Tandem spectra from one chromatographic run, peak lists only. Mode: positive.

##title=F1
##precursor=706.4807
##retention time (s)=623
|mz|Abundance|
|---|---|
|81.0312|5|
|87.0437|7|
|115.0720|5|
|117.0906|6|
|175.1347|4|
|186.1313|4|
|229.1444|5|
|233.1749|9|
|244.1636|4|
|365.1378|57|
|366.1390|15|
|496.8263|3|
|679.4602|4|
|686.8110|32|
|687.1361|22|
|687.2275|3|
|687.4675|16|
|687.8089|7|
|688.1342|4|
|690.4748|3|
|690.8226|4|
|703.5050|3|
|703.5561|4|
|703.8204|12|
|704.1348|7|
|704.4874|15|
|704.5695|3|
|704.8284|10|
|704.9753|4|
|706.4854|100|
END

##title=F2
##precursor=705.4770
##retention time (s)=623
|mz|Abundance|
|---|---|
|81.0305|11|
|87.0405|9|
|99.0793|5|
|115.0751|9|
|233.1789|6|
|325.2209|7|
|365.0958|7|
|365.1372|73|
|366.1451|14|
|409.2620|6|
|438.2844|5|
|467.3024|7|
|503.3265|5|
|516.3386|5|
|686.8074|37|
|687.1362|21|
|687.4633|10|
|702.4734|5|
|702.5276|5|
|703.5612|9|
|703.8195|14|
|705.4745|100|
END

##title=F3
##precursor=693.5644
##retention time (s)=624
|mz|Abundance|
|---|---|
|87.0419|9|
|90.9756|7|
|115.0743|7|
|135.0988|7|
|157.1263|14|
|175.1191|10|
|186.1278|15|
|248.1631|7|
|255.1577|7|
|276.8394|7|
|285.8490|7|
|305.8393|7|
|331.1009|7|
|337.1048|13|
|510.3303|9|
|526.9909|8|
|545.3652|9|
|619.3867|7|
|667.8177|8|
|679.4398|8|
|689.4495|8|
|690.4670|17|
|691.4604|62|
|691.6237|7|
|691.9458|11|
|693.5616|100|
END

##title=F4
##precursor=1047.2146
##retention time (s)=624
|mz|Abundance|
|---|---|
|87.0435|7|
|200.1221|4|
|203.1300|5|
|229.1485|5|
|319.2000|3|
|338.1111|3|
|363.1028|2|
|385.2694|3|
|603.7413|4|
|735.4650|3|
|737.4974|4|
|792.4617|3|
|795.5407|3|
|803.2256|8|
|806.1862|2|
|836.0162|3|
|909.6344|4|
|949.3113|3|
|959.6467|3|
|959.6944|3|
|961.1526|3|
|1009.6567|3|
|1018.6851|8|
|1019.2123|4|
|1019.2562|4|
|1020.4705|4|
|1024.1863|4|
|1024.9244|3|
|1030.2222|3|
|1033.8704|3|
|1042.7349|3|
|1043.3397|3|
|1044.2260|15|
|1044.7267|9|
|1045.2291|24|
|1047.2113|100|
END

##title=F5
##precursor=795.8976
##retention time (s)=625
|mz|Abundance|
|---|---|
|87.0427|16|
|99.0814|21|
|117.0904|21|
|175.1342|19|
|286.8550|10|
|305.8662|11|
|325.2165|13|
|331.2050|11|
|344.9021|11|
|351.2269|12|
|371.2439|16|
|380.2417|10|
|389.2512|17|
|409.2706|21|
|409.7745|9|
|418.8029|9|
|438.2955|10|
|447.2914|16|
|467.3118|21|
|469.3103|11|
|496.3331|18|
|496.8357|13|
|505.3403|17|
|525.8530|13|
|553.3721|11|
|554.3609|16|
|563.3793|9|
|583.3935|11|
|621.4313|15|
|641.9415|13|
|661.4609|9|
|679.4598|18|
|737.4999|18|
|792.0302|14|
|793.4968|100|
|793.6380|10|
END

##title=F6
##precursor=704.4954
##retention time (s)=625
|mz|Abundance|
|---|---|
|87.0441|22|
|99.0816|11|
|117.0906|10|
|175.1320|13|
|186.1276|12|
|203.1328|8|
|215.1428|17|
|233.1734|10|
|305.8734|16|
|316.2031|8|
|337.1016|11|
|365.1374|100|
|366.1393|24|
|409.2686|8|
|447.2931|13|
|467.3051|10|
|505.3350|16|
|525.3514|12|
|621.4124|8|
|677.4514|8|
|679.4594|10|
|686.8016|22|
|702.4928|11|
END

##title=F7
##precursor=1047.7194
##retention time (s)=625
|mz|Abundance|
|---|---|
|87.0433|6|
|115.0696|3|
|157.1212|3|
|229.1451|3|
|231.0083|3|
|246.2154|3|
|287.6863|3|
|359.2048|3|
|383.3081|4|
|417.2484|3|
|445.2809|3|
|467.3104|3|
|605.3664|3|
|631.3629|3|
|686.8167|3|
|713.7730|3|
|762.5049|3|
|796.5223|3|
|797.9769|3|
|803.5645|3|
|805.5258|3|
|939.6475|3|
|967.6690|4|
|1018.6954|7|
|1019.7129|3|
|1023.7017|9|
|1024.1993|9|
|1025.1198|3|
|1025.7102|5|
|1037.2660|3|
|1043.7281|3|
|1044.2236|27|
|1044.7411|26|
|1045.2351|24|
|1045.7559|10|
|1047.7220|100|
END

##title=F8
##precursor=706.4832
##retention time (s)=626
|mz|Abundance|
|---|---|
|81.0313|3|
|87.0436|5|
|117.0901|3|
|157.1191|4|
|186.1256|2|
|215.1483|2|
|247.8321|2|
|258.1620|2|
|267.1794|3|
|306.2058|2|
|365.1350|23|
|366.1435|6|
|379.2477|2|
|389.2486|4|
|429.2778|2|
|438.2929|3|
|447.2898|3|
|496.8315|3|
|505.3367|2|
|563.3853|4|
|621.4186|4|
|679.4565|3|
|686.8126|5|
|687.1437|6|
|687.4679|4|
|687.8084|2|
|699.1503|2|
|703.8161|6|
|704.1543|10|
|704.4830|11|
|704.8313|9|
|706.4828|100|
END

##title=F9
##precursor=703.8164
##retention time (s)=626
|mz|Abundance|
|---|---|
|81.0294|22|
|87.0431|48|
|99.0813|21|
|117.0904|58|
|157.1235|16|
|175.1310|30|
|203.1297|14|
|233.1800|17|
|247.8373|16|
|258.1712|16|
|325.2126|28|
|365.1364|100|
|366.1440|16|
|380.2478|17|
|389.2498|25|
|390.2523|15|
|438.2790|15|
|447.3022|18|
|503.3073|13|
|505.3351|20|
|563.3726|13|
|621.4190|23|
|622.4351|13|
|701.4835|16|
|703.8116|58|
END

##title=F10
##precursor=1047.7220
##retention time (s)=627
|mz|Abundance|
|---|---|
|81.0286|3|
|87.0436|9|
|101.0943|2|
|175.1351|2|
|203.0543|1|
|329.1931|2|
|337.1125|1|
|359.2079|2|
|371.2460|2|
|389.7778|1|
|429.2761|2|
|503.3244|1|
|545.3600|2|
|604.4086|1|
|621.4138|1|
|622.9933|2|
|796.3839|2|
|796.5508|2|
|1018.7628|1|
|1019.1836|1|
|1019.6974|4|
|1023.6993|4|
|1024.2035|4|
|1024.7216|2|
|1027.7101|1|
|1043.2535|2|
|1043.8010|2|
|1044.1609|4|
|1044.2333|9|
|1044.5173|1|
|1044.7324|10|
|1044.8450|2|
|1045.2401|12|
|1045.6505|1|
|1045.7322|13|
|1047.7213|100|
END

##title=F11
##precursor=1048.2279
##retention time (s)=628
|mz|Abundance|
|---|---|
|447.2939|3|
|737.5034|3|
|795.5552|4|
|1023.7105|7|
|1024.2000|5|
|1044.2229|8|
|1044.7333|14|
|1045.2458|12|
|1045.7537|14|
|1046.2538|8|
|1046.7058|65|
|1048.2330|100|
END

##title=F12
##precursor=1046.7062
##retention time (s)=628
|mz|Abundance|
|---|---|
|81.0334|2|
|87.0431|10|
|117.0927|3|
|175.1308|3|
|213.1089|2|
|389.2600|3|
|415.2299|2|
|533.3408|2|
|559.5353|2|
|563.3833|5|
|619.4053|2|
|680.4534|3|
|722.5250|3|
|737.5035|3|
|795.5529|2|
|803.5739|3|
|853.5925|2|
|911.6206|4|
|936.6373|2|
|1000.7076|2|
|1007.6867|2|
|1023.7067|3|
|1024.2155|9|
|1024.6953|5|
|1025.2080|3|
|1025.7167|2|
|1043.2520|3|
|1044.2240|23|
|1044.7313|26|
|1046.7108|100|
END

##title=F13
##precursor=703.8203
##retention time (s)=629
|mz|Abundance|
|---|---|
|81.0305|37|
|87.0419|30|
|117.0921|55|
|157.1219|21|
|175.1306|29|
|186.1263|31|
|200.1218|36|
|215.1481|26|
|247.8289|32|
|248.1659|23|
|286.8638|31|
|305.8646|30|
|325.2215|34|
|365.1377|100|
|389.2504|30|
|438.2947|24|
|447.2911|32|
|467.3109|34|
|505.3368|30|
|563.3754|29|
|564.3834|23|
|621.4149|30|
|679.4611|38|
|698.8279|21|
|699.1635|19|
|700.4815|23|
END

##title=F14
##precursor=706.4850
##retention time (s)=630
|mz|Abundance|
|---|---|
|87.0433|2|
|99.0784|1|
|101.0950|1|
|117.0904|3|
|175.1316|1|
|186.1237|1|
|215.1447|2|
|233.1735|1|
|244.1658|2|
|247.8280|1|
|287.1895|1|
|305.8720|3|
|306.2021|1|
|325.2210|3|
|344.8991|2|
|365.1359|6|
|380.2457|1|
|383.2629|1|
|389.2511|2|
|438.2858|2|
|438.7912|2|
|447.2928|3|
|467.3081|2|
|467.8090|1|
|496.3343|1|
|505.3418|2|
|525.8544|1|
|563.3732|1|
|621.4208|1|
|679.4596|3|
|699.1593|1|
|703.8120|2|
|704.1528|4|
|704.4971|8|
|704.8325|7|
|706.4854|100|
END

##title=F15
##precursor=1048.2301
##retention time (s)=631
|mz|Abundance|
|---|---|
|87.0426|3|
|117.0889|2|
|447.2971|2|
|505.3348|3|
|563.3796|4|
|621.4194|2|
|679.4668|3|
|737.4967|4|
|853.5924|2|
|1023.7174|4|
|1044.2313|5|
|1044.7255|6|
|1045.2561|12|
|1045.7478|9|
|1046.2557|7|
|1046.7061|44|
|1048.2318|100|
END

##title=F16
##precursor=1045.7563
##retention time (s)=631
|mz|Abundance|
|---|---|
|87.0431|37|
|99.0802|11|
|117.0907|16|
|157.1070|13|
|175.1349|13|
|200.1219|14|
|203.1373|14|
|229.1424|10|
|233.1730|11|
|255.1576|12|
|331.2066|12|
|389.2580|14|
|505.3377|12|
|563.3821|15|
|621.4222|23|
|679.4579|20|
|680.4648|16|
|737.5023|27|
|795.5608|14|
|853.5964|24|
|854.5792|22|
|881.5945|11|
|911.6328|19|
|912.6370|12|
|971.6920|12|
|975.0423|11|
|1001.7054|12|
|1024.2103|18|
|1024.7123|17|
|1042.2542|11|
|1042.7531|34|
|1044.2324|63|
|1045.7626|100|
END

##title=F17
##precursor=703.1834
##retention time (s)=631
|mz|Abundance|
|---|---|
|81.0304|49|
|87.0437|59|
|99.0810|59|
|117.0905|100|
|175.1353|53|
|215.1518|53|
|233.1748|51|
|267.1795|60|
|302.2053|56|
|305.8712|59|
|313.2022|38|
|325.2222|95|
|331.2314|37|
|365.1376|67|
|371.2391|37|
|380.2460|46|
|380.7494|36|
|389.2495|88|
|409.2674|38|
|438.2907|38|
|438.7942|37|
|447.2902|74|
|467.3060|40|
|505.3386|46|
|563.3778|40|
|621.4128|60|
|622.4192|34|
|679.4620|58|
|699.4802|62|
END

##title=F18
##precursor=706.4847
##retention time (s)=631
|mz|Abundance|
|---|---|
|81.0309|2|
|87.0426|1|
|99.0804|3|
|115.0752|1|
|117.0899|4|
|157.1212|1|
|175.1322|2|
|186.1269|1|
|215.1484|1|
|244.1660|1|
|247.8297|2|
|267.1780|2|
|273.1844|2|
|305.8728|2|
|325.2211|2|
|363.9233|2|
|365.1346|4|
|366.1400|1|
|380.2438|1|
|389.2482|1|
|409.2668|1|
|409.7711|1|
|438.2904|1|
|447.2950|1|
|467.3128|2|
|496.3307|2|
|505.3340|2|
|563.3778|2|
|621.4192|2|
|679.4586|3|
|703.8182|1|
|704.1517|2|
|704.4975|8|
|704.8295|7|
|706.4850|100|
END

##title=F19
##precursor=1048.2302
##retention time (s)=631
|mz|Abundance|
|---|---|
|87.0453|3|
|157.1244|2|
|389.2549|2|
|447.2943|2|
|505.3369|2|
|563.3774|2|
|621.4251|2|
|795.5392|2|
|795.5840|2|
|853.5840|3|
|911.6219|2|
|969.6853|1|
|1024.1965|2|
|1044.2279|5|
|1044.6644|2|
|1044.7338|12|
|1045.2457|11|
|1045.7518|14|
|1046.2604|7|
|1046.7095|34|
|1048.2314|100|
END

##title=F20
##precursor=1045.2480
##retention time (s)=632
|mz|Abundance|
|---|---|
|87.0447|45|
|99.0800|20|
|115.0727|16|
|117.0906|36|
|157.1211|11|
|175.1335|13|
|313.2048|11|
|447.2888|16|
|505.3309|29|
|563.3766|33|
|621.4120|35|
|622.4291|13|
|677.4371|25|
|679.3926|15|
|679.4626|24|
|681.4532|11|
|711.0006|11|
|737.5104|40|
|795.5438|27|
|853.5835|35|
|854.5930|19|
|893.6178|12|
|911.6264|13|
|969.6664|30|
|970.6600|17|
|995.1707|12|
|1009.6969|12|
|1023.6888|33|
|1024.2015|31|
|1027.7150|17|
|1042.2791|12|
|1042.7192|12|
|1043.2698|11|
|1045.2517|100|
END

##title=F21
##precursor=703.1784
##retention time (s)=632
|mz|Abundance|
|---|---|
|81.0306|45|
|117.0903|70|
|157.1205|41|
|175.1343|66|
|186.1254|59|
|244.1654|43|
|267.1804|67|
|273.1896|50|
|286.8595|45|
|305.8755|45|
|325.2196|67|
|331.2206|40|
|344.8977|43|
|363.9132|38|
|371.2412|40|
|389.2555|43|
|409.2668|69|
|409.7711|41|
|429.2833|40|
|438.2885|70|
|438.7894|42|
|447.2921|70|
|467.3072|44|
|496.3358|43|
|496.8299|37|
|563.3773|82|
|621.4225|95|
|622.4215|39|
|679.4611|100|
|680.4626|38|
|698.8242|40|
|699.4827|48|
|699.9803|59|
END

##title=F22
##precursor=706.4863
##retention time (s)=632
|mz|Abundance|
|---|---|
|81.0307|2|
|87.0428|1|
|99.0797|3|
|117.0904|3|
|157.1216|1|
|175.1316|2|
|186.1238|2|
|215.1416|2|
|233.1734|2|
|244.1655|2|
|247.8296|1|
|267.1795|3|
|273.1881|1|
|286.8590|2|
|305.8738|2|
|325.2208|2|
|331.2164|2|
|365.1376|5|
|389.2525|2|
|409.2686|2|
|438.2886|2|
|438.7898|2|
|447.2931|3|
|467.3102|3|
|496.3297|2|
|505.3312|2|
|525.3517|2|
|525.8516|1|
|554.3723|2|
|563.3777|2|
|621.4169|2|
|679.4615|3|
|704.1499|2|
|704.4971|8|
|704.8353|8|
|706.4858|100|
END

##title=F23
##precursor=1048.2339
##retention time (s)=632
|mz|Abundance|
|---|---|
|83.0877|1|
|87.0435|2|
|99.0801|1|
|117.0900|1|
|203.1259|1|
|331.2195|1|
|365.1403|1|
|447.2965|2|
|505.3289|2|
|563.3768|1|
|621.4239|1|
|622.4346|1|
|679.4650|1|
|680.4683|2|
|737.5095|3|
|795.5471|2|
|853.5928|1|
|911.6318|1|
|969.6630|1|
|969.7126|1|
|1023.7266|1|
|1024.7087|1|
|1027.7214|1|
|1037.2388|1|
|1044.2329|4|
|1044.7257|4|
|1045.2520|11|
|1045.7531|19|
|1046.0911|1|
|1046.2506|7|
|1046.7050|24|
|1048.2302|100|
END

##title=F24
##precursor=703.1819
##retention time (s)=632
|mz|Abundance|
|---|---|
|87.0433|47|
|99.0801|51|
|117.0913|80|
|215.1440|45|
|233.1762|59|
|244.1656|38|
|247.8299|50|
|248.1644|43|
|267.1793|56|
|305.8732|41|
|325.2154|51|
|331.2303|39|
|365.1364|81|
|389.2515|86|
|409.2724|57|
|409.7652|38|
|438.2886|100|
|438.7837|37|
|447.2922|75|
|467.3126|86|
|467.8063|37|
|496.8383|37|
|505.3331|71|
|525.3531|52|
|563.3741|76|
|621.4223|76|
|622.4226|39|
|679.4599|86|
|680.4684|60|
|698.8208|54|
|699.4814|49|
END

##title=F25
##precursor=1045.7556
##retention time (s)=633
|mz|Abundance|
|---|---|
|87.0434|12|
|99.0785|8|
|117.0899|17|
|157.1202|11|
|234.1768|7|
|261.1776|9|
|447.2832|16|
|503.3094|7|
|505.3345|12|
|563.3735|15|
|621.4205|15|
|622.4284|15|
|679.4536|22|
|680.4806|8|
|736.4991|9|
|737.5094|12|
|738.4868|11|
|795.5510|21|
|796.5410|9|
|797.5696|9|
|853.5790|25|
|854.5868|8|
|911.6381|8|
|912.6348|10|
|969.6747|8|
|1024.2058|17|
|1027.7158|11|
|1042.2399|7|
|1042.7899|8|
|1043.6924|14|
|1044.2314|41|
|1045.7601|100|
END

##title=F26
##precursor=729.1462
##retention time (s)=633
|mz|Abundance|
|---|---|
|117.0960|5|
|175.1320|5|
|254.1711|5|
|258.1602|5|
|283.2531|7|
|337.0894|6|
|387.2442|5|
|417.2533|5|
|582.7137|5|
|621.0878|5|
|685.4330|77|
|686.4352|39|
|686.4852|10|
|687.4406|18|
|703.5641|7|
|705.4661|13|
|705.7692|6|
|705.8091|6|
|706.1503|70|
|706.4866|100|
|706.6746|8|
|706.8151|63|
|707.1579|33|
|707.4813|11|
|725.4945|13|
|725.5883|13|
|725.7254|6|
|725.8388|20|
|726.1602|27|
|726.4915|11|
|726.5543|7|
|726.5925|8|
|726.8101|7|
|727.4751|33|
|727.5547|13|
|729.1451|8|
END

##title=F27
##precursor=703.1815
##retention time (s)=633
|mz|Abundance|
|---|---|
|87.0445|48|
|99.0795|55|
|101.0952|52|
|115.0743|67|
|117.0916|100|
|175.1322|55|
|186.1246|73|
|233.1755|64|
|244.1668|56|
|247.8316|68|
|267.1800|98|
|273.1867|41|
|302.2091|55|
|305.8721|94|
|306.2079|51|
|325.2186|49|
|325.8892|46|
|365.1367|80|
|383.2610|43|
|389.2504|58|
|409.2652|63|
|438.2875|88|
|447.2955|77|
|467.3064|78|
|467.8145|67|
|496.3303|92|
|505.3385|67|
|525.3513|61|
|563.3723|75|
|621.4206|69|
|679.4590|92|
|699.9711|41|
END

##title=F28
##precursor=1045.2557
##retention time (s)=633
|mz|Abundance|
|---|---|
|87.0423|16|
|117.0889|16|
|157.1059|9|
|313.2016|6|
|389.2568|8|
|447.2985|14|
|505.3372|9|
|563.3840|6|
|621.4260|21|
|622.4244|9|
|679.4113|8|
|679.4642|20|
|680.4589|6|
|706.1664|6|
|737.5039|20|
|738.5017|8|
|795.5583|16|
|796.5429|9|
|853.5962|8|
|854.5844|7|
|911.6263|15|
|912.5541|7|
|912.6321|6|
|913.6240|11|
|969.6750|11|
|1023.6906|10|
|1023.7443|7|
|1024.2000|7|
|1036.7471|6|
|1041.7496|9|
|1042.7042|6|
|1042.7714|8|
|1043.2841|13|
|1045.2474|100|
END

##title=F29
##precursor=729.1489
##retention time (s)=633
|mz|Abundance|
|---|---|
|213.0811|4|
|264.1790|5|
|337.1042|6|
|383.3641|4|
|452.1117|6|
|463.2774|4|
|648.6188|4|
|683.5959|5|
|685.4369|86|
|686.4344|64|
|687.4482|17|
|688.4382|7|
|699.9940|4|
|705.4335|7|
|705.4664|6|
|705.7932|10|
|706.1517|100|
|706.4918|79|
|706.8201|71|
|707.1542|50|
|707.4824|19|
|708.1675|6|
|708.3735|5|
|710.1426|4|
|725.4824|31|
|725.5811|25|
|725.8309|16|
|726.1549|16|
|726.5164|9|
|726.5724|15|
|726.6046|18|
|726.9651|6|
|727.4067|6|
|727.4758|39|
|727.5394|8|
|727.5842|14|
END

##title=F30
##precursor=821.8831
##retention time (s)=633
|mz|Abundance|
|---|---|
|87.0431|17|
|203.1253|7|
|255.1579|7|
|258.1482|8|
|445.2721|6|
|495.3260|6|
|511.2871|6|
|568.3726|6|
|706.4617|7|
|717.2057|6|
|726.4973|6|
|750.5576|6|
|763.5599|9|
|787.0410|9|
|802.8928|37|
|803.2222|34|
|803.5594|20|
|803.8649|7|
|803.8989|10|
|806.5322|14|
|807.2104|8|
|815.3519|7|
|817.5881|9|
|817.6542|8|
|818.2030|9|
|818.6042|17|
|819.5939|9|
|819.9108|32|
|820.2396|67|
|821.8852|100|
END

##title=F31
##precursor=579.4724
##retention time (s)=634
|mz|Abundance|
|---|---|
|140.0771|11|
|158.9596|5|
|190.8961|7|
|261.1735|8|
|262.0632|8|
|295.2070|42|
|296.2181|10|
|302.2195|7|
|337.1024|8|
|352.9868|7|
|358.9926|6|
|365.1309|6|
|372.9693|8|
|380.9191|6|
|387.0666|6|
|394.9491|6|
|409.1124|9|
|468.8427|6|
|478.9712|7|
|509.0146|5|
|509.2442|6|
|510.9969|6|
|531.1012|5|
|539.0109|7|
|540.2699|5|
|559.3676|9|
|560.5427|6|
|576.4127|14|
|576.4343|13|
|576.5067|12|
|577.3514|6|
|577.4182|7|
|577.5197|7|
|579.4767|100|
END

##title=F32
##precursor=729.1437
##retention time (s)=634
|mz|Abundance|
|---|---|
|365.1261|4|
|685.4383|60|
|686.4395|29|
|687.4422|8|
|705.1689|4|
|705.8060|13|
|706.0453|5|
|706.1518|100|
|706.4884|96|
|706.7394|5|
|706.8215|45|
|707.1593|18|
|707.4913|12|
|707.8263|5|
|725.1420|8|
|725.4804|22|
|725.5892|21|
|725.8259|27|
|726.1730|7|
|726.5074|5|
|726.5972|13|
|727.4739|49|
END

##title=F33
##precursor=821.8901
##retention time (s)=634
|mz|Abundance|
|---|---|
|87.0447|15|
|267.1554|6|
|359.1989|9|
|403.2097|7|
|475.2892|6|
|537.3546|6|
|539.3846|6|
|706.4891|8|
|707.4865|7|
|719.0159|6|
|802.8857|36|
|803.2244|23|
|803.5545|25|
|803.8920|14|
|806.8805|8|
|818.0682|9|
|818.2389|9|
|818.5914|17|
|818.7717|6|
|819.4366|6|
|819.4943|7|
|819.5968|10|
|819.6436|11|
|819.8936|25|
|820.0404|7|
|820.0904|6|
|820.2415|21|
|821.8901|100|
END

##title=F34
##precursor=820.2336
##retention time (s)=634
|mz|Abundance|
|---|---|
|87.0431|99|
|197.1043|23|
|261.1649|23|
|276.8465|22|
|287.1866|33|
|337.1017|41|
|417.2458|26|
|589.3287|31|
|706.1448|30|
|706.4802|28|
|738.5126|24|
|802.8950|51|
|803.2323|100|
|803.5615|53|
|803.8905|33|
|815.5745|27|
|816.0640|32|
|816.5848|41|
|817.5560|93|
|817.6260|26|
|817.6786|32|
|818.5788|70|
|820.2355|59|
END

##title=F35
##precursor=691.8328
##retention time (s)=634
|mz|Abundance|
|---|---|
|87.0442|59|
|99.0796|25|
|101.0643|19|
|101.0952|30|
|108.0866|16|
|117.0896|96|
|137.1097|26|
|173.1551|24|
|175.1348|100|
|195.8075|17|
|196.1374|30|
|215.1462|18|
|217.1759|16|
|233.1825|35|
|234.8313|16|
|238.8339|20|
|243.2247|19|
|285.6902|16|
|296.2284|16|
|317.8805|32|
|331.2321|16|
|337.1066|19|
|356.1657|18|
|369.7600|22|
|476.3502|20|
|490.1932|22|
|532.0399|18|
|534.8869|20|
|559.5114|36|
|563.3847|15|
|565.0269|20|
|633.1273|22|
|647.3737|19|
|648.3331|17|
|678.4823|19|
|689.4498|91|
END

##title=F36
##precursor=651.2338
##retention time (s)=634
|mz|Abundance|
|---|---|
|337.1049|100|
|338.1103|26|
|647.4448|4|
|648.4346|11|
END

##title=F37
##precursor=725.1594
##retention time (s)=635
|mz|Abundance|
|---|---|
|81.0316|8|
|87.0422|6|
|273.1886|5|
|302.2028|10|
|337.1068|6|
|353.2216|5|
|394.2651|5|
|436.4030|5|
|671.7201|5|
|676.4517|5|
|685.4384|72|
|686.4403|35|
|687.4520|6|
|706.1533|67|
|706.4867|100|
|706.8237|59|
|707.1613|25|
|707.4888|6|
|721.5048|14|
|721.5665|5|
|723.1727|14|
|723.4922|16|
|725.1567|53|
END

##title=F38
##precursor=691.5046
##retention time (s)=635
|mz|Abundance|
|---|---|
|108.0851|43|
|115.0784|37|
|117.0935|70|
|137.1061|52|
|148.9574|24|
|175.1319|62|
|177.1308|25|
|186.1219|41|
|196.1473|35|
|215.1482|25|
|224.1766|37|
|233.1722|62|
|262.1992|31|
|267.1687|23|
|273.1779|23|
|291.2110|29|
|291.3037|24|
|302.1987|32|
|337.1207|30|
|340.2271|22|
|355.9593|27|
|371.2418|30|
|393.8392|23|
|429.2902|23|
|447.2895|38|
|456.3263|23|
|487.3287|24|
|644.4340|42|
|679.4774|35|
|687.8161|38|
|688.1326|53|
|688.4438|41|
|688.5140|26|
|688.5563|27|
|689.4366|100|
|689.5599|32|
END

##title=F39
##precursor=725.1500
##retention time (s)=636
|mz|Abundance|
|---|---|
|87.0426|21|
|99.0791|10|
|102.0822|8|
|200.1222|13|
|215.1451|8|
|333.2118|8|
|365.1359|7|
|495.2685|10|
|559.8719|8|
|561.3643|8|
|649.3961|8|
|685.4317|79|
|686.4437|29|
|705.8080|8|
|706.1568|91|
|706.4833|100|
|706.8207|59|
|707.0462|7|
|707.1537|24|
|715.3865|7|
|721.5120|11|
|722.5012|15|
|722.5765|8|
|723.1649|38|
|723.4976|18|
|723.6072|16|
|725.1536|89|
END

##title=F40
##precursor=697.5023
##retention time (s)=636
|mz|Abundance|
|---|---|
|87.0423|42|
|99.0805|32|
|115.0749|42|
|117.0906|91|
|175.1321|38|
|186.1254|43|
|233.1766|36|
|247.8287|71|
|267.1789|74|
|273.1827|33|
|286.8641|41|
|313.2007|29|
|325.2158|25|
|331.2070|25|
|351.2221|30|
|380.2458|28|
|389.2506|64|
|400.2655|29|
|409.2662|83|
|409.7684|27|
|438.2876|48|
|438.7908|38|
|447.2956|67|
|448.2968|26|
|467.3099|100|
|467.8080|38|
|495.3178|25|
|496.3232|38|
|496.8315|38|
|505.3355|69|
|525.3499|25|
|554.3750|31|
|563.3733|42|
|583.3880|50|
|679.4532|44|
|694.6518|28|
END

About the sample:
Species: Homo sapiens
MS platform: maXis
Material: feces
Data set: Danone fermentation study
